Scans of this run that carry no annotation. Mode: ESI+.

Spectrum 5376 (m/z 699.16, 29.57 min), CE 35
M/Z | I [%]
---: | ---:
260.09 | 9
271.20 | 1
288.97 | 1
297.23 | 2
299.08 | 2
314.10 | 5
317.11 | 1
331.09 | 5
332.17 | 3
335.06 | 2
347.07 | 100
353.12 | 14

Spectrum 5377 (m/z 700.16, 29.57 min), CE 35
M/Z | I [%]
---: | ---:
260.05 | 9
261.08 | 7
271.17 | 2
289.06 | 2
290.05 | 2
297.05 | 2
299.05 | 2
314.15 | 4
315.21 | 5
316.94 | 2
331.09 | 7
332.14 | 10
333.09 | 3
335.03 | 2
347.08 | 99
348.05 | 100
353.06 | 15
354.11 | 14

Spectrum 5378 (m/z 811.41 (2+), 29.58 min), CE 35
M/Z | I [%]
---: | ---:
666.22 | 11
667.04 | 4
680.28 | 44
680.99 | 14
722.78 | 10
723.43 | 4
728.31 | 4
736.89 | 100
737.95 | 3
788.43 | 19
793.60 | 9
995.35 | 3
1065.47 | 4
1066.52 | 5
1164.52 | 9
1165.48 | 13
1166.51 | 3
1222.49 | 5

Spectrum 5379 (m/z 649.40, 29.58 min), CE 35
M/Z | I [%]
---: | ---:
330.05 | 5
340.31 | 9
345.11 | 35
359.67 | 7
396.74 | 5
455.15 | 8
473.02 | 18
476.07 | 7
487.28 | 7
502.50 | 4
529.24 | 4
534.92 | 8
552.87 | 4
572.32 | 4
604.73 | 14
630.80 | 57
633.82 | 100
635.24 | 11

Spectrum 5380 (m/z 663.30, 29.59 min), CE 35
M/Z | I [%]
---: | ---:
299.22 | 2
337.25 | 2
356.97 | 2
401.13 | 4
432.93 | 1
448.23 | 17
474.18 | 9
491.92 | 10
506.09 | 18
514.11 | 2
571.05 | 3
587.17 | 5
595.13 | 6
603.12 | 2
613.11 | 15
627.14 | 9
631.12 | 100
645.17 | 4

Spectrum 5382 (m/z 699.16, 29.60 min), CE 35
M/Z | I [%]
---: | ---:
260.10 | 10
271.10 | 2
289.12 | 3
297.07 | 2
299.13 | 2
314.07 | 5
317.08 | 1
331.08 | 6
332.15 | 4
335.04 | 2
347.07 | 100
353.03 | 13

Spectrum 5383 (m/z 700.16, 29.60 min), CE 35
M/Z | I [%]
---: | ---:
260.15 | 10
261.23 | 8
271.20 | 2
289.05 | 2
290.19 | 3
299.11 | 2
300.06 | 2
314.02 | 5
315.07 | 4
331.11 | 7
332.11 | 9
333.10 | 3
335.00 | 3
336.05 | 2
347.17 | 100
348.12 | 92
353.01 | 13
354.08 | 12

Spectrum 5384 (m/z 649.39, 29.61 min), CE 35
M/Z | I [%]
---: | ---:
322.29 | 15
329.31 | 17
341.30 | 34
345.10 | 77
359.54 | 31
360.37 | 17
364.43 | 19
473.46 | 57
502.49 | 50
521.19 | 100
561.13 | 42
567.73 | 34
574.73 | 36
599.37 | 20
611.75 | 45
617.19 | 42
631.11 | 77
634.01 | 100

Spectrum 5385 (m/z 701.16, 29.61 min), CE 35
M/Z | I [%]
---: | ---:
260.12 | 10
261.13 | 8
262.16 | 5
289.21 | 3
299.11 | 3
313.98 | 5
315.08 | 5
316.17 | 4
331.03 | 4
332.05 | 11
333.07 | 8
347.15 | 100
348.14 | 88
349.10 | 90
353.02 | 13
353.97 | 14
355.10 | 12
669.11 | 3

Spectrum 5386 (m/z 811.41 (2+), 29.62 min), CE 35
M/Z | I [%]
---: | ---:
666.14 | 12
666.94 | 6
680.37 | 72
722.97 | 17
728.08 | 7
736.77 | 100
737.46 | 32
788.49 | 23
793.12 | 4
793.93 | 9
802.09 | 4
1066.44 | 9
1164.53 | 8
1165.54 | 23
1166.58 | 5
1221.55 | 6
1222.62 | 9
1223.52 | 5

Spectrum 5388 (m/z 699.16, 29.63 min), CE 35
M/Z | I [%]
---: | ---:
243.21 | 1
260.13 | 9
271.21 | 2
273.13 | 1
289.12 | 2
291.23 | 1
297.05 | 2
299.15 | 2
314.08 | 4
317.08 | 2
331.11 | 6
332.20 | 4
335.13 | 3
347.05 | 100
353.10 | 17

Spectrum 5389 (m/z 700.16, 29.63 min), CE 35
M/Z | I [%]
---: | ---:
260.05 | 10
261.17 | 8
289.09 | 2
299.19 | 2
300.00 | 2
314.03 | 4
315.12 | 4
317.17 | 2
318.07 | 2
331.06 | 7
332.09 | 9
333.20 | 3
335.01 | 2
336.12 | 2
347.09 | 89
348.06 | 100
353.07 | 15
354.04 | 12

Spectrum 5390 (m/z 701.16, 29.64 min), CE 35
M/Z | I [%]
---: | ---:
260.05 | 12
261.10 | 10
262.08 | 6
289.09 | 4
299.14 | 4
314.12 | 7
315.17 | 4
316.03 | 4
331.12 | 8
332.05 | 12
333.05 | 9
335.17 | 4
347.08 | 96
348.06 | 100
349.08 | 100
352.99 | 13
354.08 | 16
355.13 | 14

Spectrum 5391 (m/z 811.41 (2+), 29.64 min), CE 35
M/Z | I [%]
---: | ---:
666.26 | 11
680.23 | 37
681.02 | 11
722.92 | 12
723.68 | 3
728.11 | 6
736.84 | 100
737.89 | 5
788.27 | 11
788.94 | 6
793.56 | 8
995.39 | 5
1065.46 | 3
1066.54 | 6
1164.47 | 6
1165.56 | 16
1166.70 | 6
1222.55 | 7

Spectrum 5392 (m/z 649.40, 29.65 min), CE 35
M/Z | I [%]
---: | ---:
288.46 | 25
315.36 | 13
329.43 | 26
338.89 | 13
345.16 | 57
359.99 | 53
393.33 | 16
487.39 | 15
507.59 | 23
526.50 | 21
531.37 | 29
561.09 | 33
571.68 | 14
617.02 | 45
621.21 | 20
631.07 | 68
632.00 | 100
633.64 | 69

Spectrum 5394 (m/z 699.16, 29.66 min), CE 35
M/Z | I [%]
---: | ---:
260.08 | 9
271.14 | 2
289.10 | 2
297.09 | 2
299.14 | 2
314.05 | 4
317.08 | 1
331.04 | 6
332.12 | 4
335.10 | 2
347.17 | 100
352.98 | 14

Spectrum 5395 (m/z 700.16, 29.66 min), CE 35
M/Z | I [%]
---: | ---:
260.06 | 10
261.08 | 7
271.31 | 1
289.15 | 2
297.05 | 2
299.08 | 2
300.16 | 2
314.07 | 4
315.17 | 4
331.07 | 6
332.15 | 9
333.17 | 2
335.08 | 2
336.00 | 2
347.05 | 94
348.09 | 100
353.01 | 14
354.14 | 14

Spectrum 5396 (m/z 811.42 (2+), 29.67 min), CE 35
M/Z | I [%]
---: | ---:
666.31 | 20
680.25 | 58
680.95 | 16
722.89 | 19
727.70 | 3
728.47 | 5
736.78 | 100
737.46 | 38
788.52 | 22
793.30 | 5
794.02 | 7
995.32 | 5
1065.28 | 6
1066.47 | 8
1164.51 | 7
1165.48 | 22
1166.56 | 5
1222.50 | 10

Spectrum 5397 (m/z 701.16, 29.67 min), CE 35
M/Z | I [%]
---: | ---:
260.10 | 14
261.07 | 9
262.20 | 4
271.13 | 3
299.16 | 4
314.09 | 5
315.14 | 5
316.09 | 4
331.15 | 8
332.11 | 10
333.07 | 10
336.05 | 3
347.08 | 94
348.10 | 100
349.20 | 93
353.03 | 13
354.05 | 15
355.04 | 15

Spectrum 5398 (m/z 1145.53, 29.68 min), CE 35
M/Z | I [%]
---: | ---:
503.30 | 9
669.23 | 16
1026.00 | 100
1100.10 | 55
1128.72 | 5

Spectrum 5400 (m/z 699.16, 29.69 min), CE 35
M/Z | I [%]
---: | ---:
260.04 | 10
270.99 | 2
289.03 | 2
291.13 | 1
297.10 | 1
299.04 | 2
314.19 | 5
317.05 | 2
331.02 | 6
331.99 | 4
335.04 | 3
347.10 | 100
353.08 | 15

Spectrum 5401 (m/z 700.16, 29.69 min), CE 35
M/Z | I [%]
---: | ---:
260.05 | 11
261.18 | 8
271.21 | 2
289.06 | 2
299.07 | 2
300.12 | 2
314.12 | 5
315.19 | 5
317.10 | 2
331.09 | 8
332.12 | 10
333.14 | 4
335.01 | 3
335.99 | 2
347.09 | 97
348.08 | 100
353.04 | 17
354.06 | 16

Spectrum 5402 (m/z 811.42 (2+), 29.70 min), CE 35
M/Z | I [%]
---: | ---:
666.30 | 16
680.18 | 46
680.93 | 18
722.79 | 13
723.49 | 6
728.42 | 4
736.77 | 100
737.47 | 31
788.36 | 19
789.17 | 5
793.64 | 9
1065.43 | 4
1066.48 | 8
1164.47 | 8
1165.53 | 16
1166.63 | 6
1221.60 | 3
1222.54 | 7

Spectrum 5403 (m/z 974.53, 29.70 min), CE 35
M/Z | I [%]
---: | ---:
500.62 | 26
599.58 | 29
703.51 | 11
723.29 | 35
764.53 | 29
834.73 | 10
856.55 | 8
928.95 | 100
932.83 | 35
955.88 | 12

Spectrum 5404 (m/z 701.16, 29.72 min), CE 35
M/Z | I [%]
---: | ---:
260.09 | 10
261.28 | 9
262.24 | 7
291.16 | 4
299.26 | 3
314.15 | 6
315.14 | 3
316.07 | 7
331.05 | 5
332.15 | 8
333.11 | 7
337.07 | 3
347.15 | 100
348.15 | 82
349.10 | 83
352.89 | 9
353.97 | 12
355.01 | 11

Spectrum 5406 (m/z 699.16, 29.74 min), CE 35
M/Z | I [%]
---: | ---:
260.10 | 9
271.19 | 2
286.13 | 1
289.15 | 3
297.24 | 1
299.13 | 2
314.11 | 5
317.11 | 2
331.15 | 7
332.16 | 4
335.07 | 3
347.07 | 100
353.08 | 15

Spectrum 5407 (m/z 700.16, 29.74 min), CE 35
M/Z | I [%]
---: | ---:
260.19 | 9
261.22 | 9
271.16 | 2
286.09 | 2
289.17 | 3
297.18 | 2
314.01 | 5
315.09 | 5
318.00 | 2
331.11 | 6
332.10 | 9
333.10 | 3
335.08 | 2
336.07 | 2
347.06 | 94
348.07 | 100
353.05 | 12
354.06 | 13

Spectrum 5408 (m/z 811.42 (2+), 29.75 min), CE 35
M/Z | I [%]
---: | ---:
666.38 | 18
680.25 | 58
680.92 | 15
722.73 | 17
723.55 | 8
728.04 | 12
736.79 | 100
737.53 | 30
788.26 | 16
789.01 | 9
793.64 | 12
1065.33 | 6
1066.46 | 8
1164.44 | 11
1165.51 | 20
1166.54 | 7
1221.74 | 5
1222.54 | 7

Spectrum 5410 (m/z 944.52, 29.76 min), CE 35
M/Z | I [%]
---: | ---:
645.34 | 31
861.21 | 100
912.23 | 32

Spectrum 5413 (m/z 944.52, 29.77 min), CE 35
M/Z | I [%]
---: | ---:
407.20 | 91
438.93 | 100
576.45 | 14
739.47 | 54
745.40 | 64
764.17 | 50

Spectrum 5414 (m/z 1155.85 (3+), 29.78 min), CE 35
M/Z | I [%]
---: | ---:
1061.52 | 17
1070.45 | 17
1078.61 | 17
1079.56 | 15
1094.09 | 38
1101.78 | 18
1108.28 | 20
1111.61 | 20
1114.02 | 17
1117.58 | 63
1118.64 | 21
1123.45 | 100
1126.72 | 83
1135.86 | 16
1141.37 | 21
1493.51 | 17
1502.34 | 25
1503.14 | 17

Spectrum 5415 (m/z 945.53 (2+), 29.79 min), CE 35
M/Z | I [%]
---: | ---:
496.31 | 31
549.13 | 100
589.48 | 74
757.90 | 60
777.44 | 58
890.27 | 99
927.56 | 56
1389.87 | 27

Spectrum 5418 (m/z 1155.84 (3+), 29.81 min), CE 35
M/Z | I [%]
---: | ---:
1060.83 | 25
1088.58 | 18
1093.57 | 51
1099.68 | 18
1102.83 | 25
1107.85 | 23
1109.14 | 20
1117.40 | 98
1118.38 | 19
1120.81 | 35
1123.23 | 100
1126.60 | 75
1132.73 | 36
1135.50 | 48
1501.69 | 27
1502.59 | 28
1570.76 | 18
1639.86 | 17

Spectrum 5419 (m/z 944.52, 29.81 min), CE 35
M/Z | I [%]
---: | ---:
830.85 | 100
846.25 | 45

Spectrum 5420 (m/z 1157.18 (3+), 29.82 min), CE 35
M/Z | I [%]
---: | ---:
1055.60 | 18
1079.57 | 16
1084.10 | 15
1094.22 | 35
1097.15 | 17
1101.89 | 17
1108.14 | 20
1111.69 | 32
1114.26 | 17
1115.30 | 17
1117.80 | 77
1121.18 | 31
1123.63 | 100
1127.01 | 90
1132.21 | 16
1136.04 | 40
1141.40 | 20
1502.70 | 20

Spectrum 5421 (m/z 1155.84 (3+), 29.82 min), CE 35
M/Z | I [%]
---: | ---:
1022.93 | 34
1042.09 | 19
1083.63 | 19
1084.28 | 22
1093.56 | 60
1099.01 | 19
1102.90 | 33
1107.87 | 37
1111.28 | 23
1122.92 | 100
1126.39 | 27
1140.88 | 33
1439.13 | 18
1489.21 | 19
1502.05 | 23
1524.14 | 21
1536.49 | 24
1550.39 | 21

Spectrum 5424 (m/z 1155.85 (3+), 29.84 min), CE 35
M/Z | I [%]
---: | ---:
1087.81 | 20
1093.52 | 19
1102.12 | 17
1103.10 | 28
1111.20 | 27
1117.08 | 53
1118.26 | 23
1119.91 | 22
1120.63 | 25
1123.11 | 82
1126.44 | 100
1127.57 | 21
1129.77 | 24
1135.00 | 66
1137.82 | 17
1141.11 | 22
1501.89 | 28
1639.51 | 22

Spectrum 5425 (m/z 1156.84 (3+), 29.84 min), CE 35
M/Z | I [%]
---: | ---:
1056.01 | 24
1060.69 | 17
1074.20 | 24
1093.63 | 39
1094.49 | 17
1108.05 | 23
1111.87 | 42
1114.45 | 31
1117.67 | 76
1120.66 | 19
1123.49 | 100
1126.82 | 98
1132.90 | 20
1135.58 | 42
1138.97 | 22
1141.44 | 17
1502.53 | 33
1640.25 | 27

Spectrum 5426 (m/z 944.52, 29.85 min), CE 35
M/Z | I [%]
---: | ---:
366.23 | 100
616.33 | 30
625.38 | 47
752.31 | 45

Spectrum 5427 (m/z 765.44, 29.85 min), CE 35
M/Z | I [%]
---: | ---:
431.88 | 26
576.16 | 37
603.39 | 8
643.49 | 10
666.65 | 100
669.37 | 30
706.35 | 69
722.54 | 27
729.01 | 19
731.72 | 12

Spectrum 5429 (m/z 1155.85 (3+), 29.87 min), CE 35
M/Z | I [%]
---: | ---:
1070.63 | 17
1084.09 | 16
1088.12 | 44
1093.72 | 48
1108.20 | 36
1112.61 | 15
1117.47 | 100
1120.48 | 15
1121.16 | 28
1123.28 | 70
1126.62 | 92
1131.19 | 16
1132.63 | 23
1134.82 | 15
1135.74 | 31
1138.07 | 15
1141.39 | 23
1501.91 | 16

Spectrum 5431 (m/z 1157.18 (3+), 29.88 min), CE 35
M/Z | I [%]
---: | ---:
1088.22 | 31
1093.68 | 35
1094.51 | 16
1100.03 | 16
1104.08 | 14
1107.92 | 27
1112.05 | 38
1113.86 | 18
1117.79 | 66
1118.89 | 16
1121.39 | 19
1123.55 | 100
1126.89 | 78
1135.65 | 27
1136.34 | 23
1141.76 | 20
1396.03 | 21
1502.82 | 50

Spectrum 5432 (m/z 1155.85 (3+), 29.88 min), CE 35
M/Z | I [%]
---: | ---:
1011.78 | 23
1023.04 | 39
1046.08 | 43
1067.81 | 25
1088.34 | 31
1089.90 | 32
1102.78 | 81
1112.75 | 37
1117.15 | 36
1120.67 | 26
1122.99 | 28
1126.39 | 100
1135.63 | 36
1140.69 | 32
1321.06 | 25
1395.47 | 31
1436.00 | 23
1502.19 | 28

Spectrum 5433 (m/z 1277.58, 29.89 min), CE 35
M/Z | I [%]
---: | ---:
991.58 | 15
1138.93 | 62
1216.53 | 56
1227.68 | 100

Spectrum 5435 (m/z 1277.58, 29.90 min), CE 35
M/Z | I [%]
---: | ---:
968.13 | 14
1245.62 | 100

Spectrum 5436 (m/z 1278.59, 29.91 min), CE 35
M/Z | I [%]
---: | ---:
802.55 | 100

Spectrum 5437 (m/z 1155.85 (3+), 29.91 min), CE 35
M/Z | I [%]
---: | ---:
1077.98 | 17
1081.53 | 17
1093.53 | 51
1101.45 | 16
1102.64 | 17
1107.08 | 16
1108.11 | 33
1111.49 | 35
1113.60 | 16
1117.41 | 78
1120.60 | 32
1123.21 | 93
1126.50 | 100
1131.78 | 29
1135.09 | 22
1141.17 | 55
1395.50 | 20
1501.95 | 40

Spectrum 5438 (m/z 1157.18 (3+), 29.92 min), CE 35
M/Z | I [%]
---: | ---:
1084.47 | 20
1093.89 | 35
1099.83 | 16
1102.76 | 18
1107.53 | 17
1108.57 | 21
1111.78 | 30
1117.76 | 92
1121.25 | 32
1123.49 | 100
1127.01 | 90
1133.00 | 21
1135.74 | 23
1141.51 | 25
1395.66 | 15
1501.94 | 14
1502.81 | 37
1640.25 | 17

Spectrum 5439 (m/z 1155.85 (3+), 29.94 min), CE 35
M/Z | I [%]
---: | ---:
972.52 | 50
1036.65 | 52
1037.32 | 57
1049.05 | 82
1064.48 | 42
1078.42 | 55
1079.59 | 70
1093.55 | 47
1097.30 | 40
1105.61 | 40
1111.33 | 55
1117.13 | 100
1122.95 | 43
1332.57 | 47
1363.96 | 42
1400.27 | 48
1520.73 | 57
1553.82 | 46

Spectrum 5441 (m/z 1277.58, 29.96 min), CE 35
M/Z | I [%]
---: | ---:
932.28 | 40
992.51 | 46
993.30 | 61
1114.54 | 36
1219.45 | 19
1235.84 | 100

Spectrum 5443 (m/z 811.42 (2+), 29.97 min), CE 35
M/Z | I [%]
---: | ---:
666.14 | 15
666.93 | 5
679.88 | 18
680.52 | 44
722.76 | 13
728.22 | 4
736.78 | 100
737.44 | 26
788.45 | 28
793.63 | 12
995.38 | 4
1065.47 | 5
1066.47 | 8
1164.56 | 9
1165.54 | 18
1166.65 | 6
1221.63 | 5
1222.55 | 9

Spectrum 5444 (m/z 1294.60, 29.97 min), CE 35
M/Z | I [%]
---: | ---:
829.79 | 100

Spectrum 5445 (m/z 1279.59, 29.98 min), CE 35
M/Z | I [%]
---: | ---:
1047.32 | 14
1159.40 | 100
1201.18 | 30
1209.82 | 7
1210.69 | 36

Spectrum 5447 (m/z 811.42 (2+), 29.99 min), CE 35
M/Z | I [%]
---: | ---:
666.39 | 16
680.21 | 41
680.97 | 12
722.81 | 10
723.47 | 5
728.10 | 4
736.92 | 100
738.03 | 3
788.27 | 13
788.92 | 6
793.61 | 11
994.42 | 3
1065.46 | 3
1066.58 | 6
1164.57 | 8
1165.59 | 13
1166.57 | 4
1222.56 | 5

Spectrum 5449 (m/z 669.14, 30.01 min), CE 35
M/Z | I [%]
---: | ---:
213.07 | 2
230.08 | 5
231.12 | 1
241.00 | 3
243.06 | 2
259.00 | 3
261.16 | 1
269.13 | 11
287.17 | 2
297.12 | 1
305.00 | 5
314.13 | 3
323.10 | 11
331.06 | 4
332.12 | 4
347.12 | 100

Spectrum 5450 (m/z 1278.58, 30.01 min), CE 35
M/Z | I [%]
---: | ---:
835.23 | 100
930.68 | 28
1080.48 | 58
1116.43 | 23
1257.85 | 31

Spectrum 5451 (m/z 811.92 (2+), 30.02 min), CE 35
M/Z | I [%]
---: | ---:
666.29 | 8
667.05 | 14
679.79 | 10
680.65 | 58
681.43 | 15
723.22 | 20
736.69 | 37
737.33 | 100
737.96 | 27
788.95 | 32
794.02 | 16
794.88 | 6
1066.49 | 7
1067.53 | 5
1164.61 | 6
1165.60 | 14
1166.56 | 18
1223.55 | 8

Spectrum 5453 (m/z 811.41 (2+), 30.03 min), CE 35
M/Z | I [%]
---: | ---:
666.18 | 11
666.83 | 7
680.23 | 54
680.95 | 16
722.79 | 11
723.42 | 6
728.00 | 6
736.36 | 14
737.02 | 100
737.92 | 6
788.26 | 22
789.05 | 5
793.50 | 6
995.49 | 5
1164.46 | 8
1165.55 | 17
1166.59 | 5
1222.57 | 7

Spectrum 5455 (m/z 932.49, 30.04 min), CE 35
M/Z | I [%]
---: | ---:
509.05 | 15
645.73 | 23
714.49 | 57
742.81 | 15
760.70 | 16
766.80 | 14
823.91 | 21
837.42 | 100
838.19 | 35
846.79 | 20
848.39 | 14
861.02 | 84
861.91 | 42
865.57 | 25
892.36 | 21
896.65 | 48
898.27 | 49
899.00 | 23

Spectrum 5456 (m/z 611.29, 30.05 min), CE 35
M/Z | I [%]
---: | ---:
195.15 | 18
196.21 | 10
197.30 | 7
236.23 | 11
365.33 | 9
366.24 | 14
367.27 | 13
370.26 | 8
397.22 | 42
398.26 | 85
399.23 | 100
437.17 | 10
438.17 | 16
448.17 | 22
449.25 | 91
450.21 | 100
578.39 | 10
579.28 | 47

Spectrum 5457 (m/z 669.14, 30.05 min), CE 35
M/Z | I [%]
---: | ---:
213.12 | 2
230.03 | 4
231.22 | 1
241.08 | 3
243.05 | 4
258.95 | 2
269.16 | 7
286.19 | 1
305.16 | 3
314.08 | 3
323.10 | 11
331.03 | 4
332.02 | 2
347.18 | 100

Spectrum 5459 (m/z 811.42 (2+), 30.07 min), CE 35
M/Z | I [%]
---: | ---:
666.47 | 14
680.23 | 49
680.98 | 15
722.75 | 14
723.46 | 4
728.06 | 6
736.75 | 100
737.46 | 35
788.28 | 17
789.02 | 9
793.57 | 10
794.35 | 4
1065.55 | 4
1066.45 | 9
1164.54 | 8
1165.54 | 23
1166.66 | 6
1222.54 | 8

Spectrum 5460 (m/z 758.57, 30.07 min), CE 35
M/Z | I [%]
---: | ---:
331.01 | 21
417.32 | 24
428.66 | 70
449.31 | 38
478.43 | 22
496.34 | 24
502.73 | 46
510.72 | 37
520.33 | 100
532.30 | 36
573.24 | 25
649.01 | 22
679.06 | 18
695.21 | 18
710.40 | 34
714.44 | 30
722.37 | 60
740.12 | 71

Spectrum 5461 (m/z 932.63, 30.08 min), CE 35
M/Z | I [%]
---: | ---:
646.21 | 14
688.24 | 30
742.22 | 12
756.82 | 17
766.38 | 60
797.98 | 21
804.30 | 24
831.33 | 13
832.65 | 15
837.81 | 26
860.83 | 36
861.44 | 21
862.89 | 12
879.72 | 24
894.24 | 16
896.23 | 12
898.67 | 100
915.33 | 18

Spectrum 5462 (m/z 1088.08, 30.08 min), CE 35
M/Z | I [%]
---: | ---:
560.29 | 8
799.81 | 16
818.87 | 13
823.32 | 13
827.41 | 15
837.17 | 13
856.45 | 10
861.13 | 16
862.02 | 8
880.26 | 7
889.06 | 18
898.79 | 100
917.80 | 14
980.21 | 8
1022.22 | 13
1028.88 | 22
1029.66 | 13
1071.05 | 7

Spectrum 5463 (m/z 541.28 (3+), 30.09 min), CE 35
M/Z | I [%]
---: | ---:
456.28 | 1
491.29 | 12
492.27 | 1
497.71 | 3
498.38 | 1
509.65 | 9
520.00 | 1
524.65 | 1
525.62 | 5
582.76 | 1
626.41 | 2
680.04 | 4
736.51 | 100
737.36 | 3
808.40 | 1

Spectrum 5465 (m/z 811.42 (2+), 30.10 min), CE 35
M/Z | I [%]
---: | ---:
666.23 | 13
679.90 | 17
680.51 | 43
723.04 | 15
728.35 | 4
736.71 | 100
737.43 | 25
788.51 | 18
793.16 | 4
793.96 | 8
995.42 | 4
1065.52 | 5
1066.48 | 5
1164.50 | 10
1165.54 | 16
1166.53 | 5
1221.54 | 3
1222.49 | 8

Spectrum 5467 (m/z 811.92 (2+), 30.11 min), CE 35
M/Z | I [%]
---: | ---:
666.12 | 8
667.05 | 12
680.28 | 32
680.96 | 45
722.71 | 7
723.37 | 12
728.18 | 6
736.65 | 37
737.34 | 100
738.02 | 18
788.82 | 22
793.79 | 8
794.47 | 9
1067.49 | 7
1164.56 | 8
1165.57 | 16
1166.50 | 17
1223.51 | 8

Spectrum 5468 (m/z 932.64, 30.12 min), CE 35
M/Z | I [%]
---: | ---:
672.09 | 11
714.11 | 16
733.07 | 11
756.96 | 12
766.33 | 19
793.59 | 13
808.49 | 14
826.49 | 11
828.45 | 17
851.97 | 22
860.92 | 41
865.36 | 14
879.89 | 24
884.82 | 42
898.72 | 100
899.79 | 15
912.56 | 18
918.59 | 16

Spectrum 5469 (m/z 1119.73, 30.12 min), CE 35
M/Z | I [%]
---: | ---:
347.16 | 100
563.05 | 44
788.74 | 44
813.29 | 26
859.15 | 57

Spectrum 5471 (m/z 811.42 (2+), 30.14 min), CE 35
M/Z | I [%]
---: | ---:
666.19 | 11
666.86 | 8
680.12 | 37
680.99 | 17
722.89 | 9
723.61 | 5
728.21 | 4
736.90 | 100
737.91 | 3
788.51 | 23
793.39 | 4
794.04 | 9
802.12 | 4
1066.44 | 6
1164.77 | 9
1165.60 | 12
1166.66 | 3
1222.55 | 5

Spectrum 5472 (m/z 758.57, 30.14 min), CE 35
M/Z | I [%]
---: | ---:
340.99 | 56
381.23 | 60
409.32 | 44
415.05 | 83
416.22 | 32
443.17 | 44
478.41 | 40
496.39 | 72
502.70 | 83
520.41 | 38
586.83 | 36
596.42 | 67
643.76 | 72
658.38 | 28
698.44 | 57
714.36 | 32
725.26 | 72
740.17 | 100

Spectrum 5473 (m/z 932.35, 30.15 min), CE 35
M/Z | I [%]
---: | ---:
471.08 | 9
583.60 | 9
666.34 | 21
681.82 | 26
709.50 | 27
726.23 | 17
733.61 | 23
747.69 | 19
766.38 | 37
856.52 | 11
861.16 | 28
866.20 | 23
884.25 | 16
896.42 | 28
898.49 | 100
911.81 | 16
914.33 | 14
915.41 | 11

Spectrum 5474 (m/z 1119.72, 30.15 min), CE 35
M/Z | I [%]
---: | ---:
354.75 | 100
613.24 | 88

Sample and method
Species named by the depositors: Spinacia oleracea
Acquired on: LTQ-FT (Thermo Fisher Scientific)
Sample: tissue: leaf; organism: Spinacia oleracea; cultivar: Kurohaminstarland
Title: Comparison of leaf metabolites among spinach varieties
